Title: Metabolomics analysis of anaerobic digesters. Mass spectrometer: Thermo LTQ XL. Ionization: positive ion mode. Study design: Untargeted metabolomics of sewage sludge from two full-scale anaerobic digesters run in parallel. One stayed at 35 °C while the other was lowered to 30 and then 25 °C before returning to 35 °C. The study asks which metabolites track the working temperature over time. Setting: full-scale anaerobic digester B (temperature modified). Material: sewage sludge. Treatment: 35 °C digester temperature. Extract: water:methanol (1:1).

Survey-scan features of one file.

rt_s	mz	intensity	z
48	558.420	1.1e5	-
48	384.295	1.1e5	-
48	367.269	9.2e4	-
48	616.462	8.2e4	-
48	549.415	8.0e4	-
48	512.414	6.8e4	-
48	526.430	5.9e4	-
48	546.399	4.9e4	1
48	590.425	4.5e4	-
48	732.547	4.2e4	-
48	570.457	3.6e4	-
48	331.209	3.2e4	-
48	389.250	2.2e4	-
48	198.148	1.3e4	-
48	66.149	8.6e3	-
49	215.175	2.1e5	-
49	284.221	5.8e4	-
49	324.069	5.7e4	-
49	114.091	5.4e4	-
49	458.331	5.1e4	-
49	400.290	4.5e4	-
49	356.264	3.9e4	-
49	289.162	3.6e4	-
49	614.482	3.3e4	-
49	556.404	3.0e4	-
49	614.446	2.5e4	-
49	673.495	2.5e4	-
49	308.096	2.4e4	-
49	557.411	2.2e4	-
49	615.451	1.8e4	-
49	643.467	1.7e4	-
49	378.321	1.5e4	-
49	194.648	1.2e4	-
50	300.289	2.1e5	1
50	256.263	8.1e4	-
50	286.273	5.7e4	-
50	444.316	4.8e4	-
50	527.383	3.6e4	-
50	372.222	3.3e4	-
50	585.425	2.8e4	-
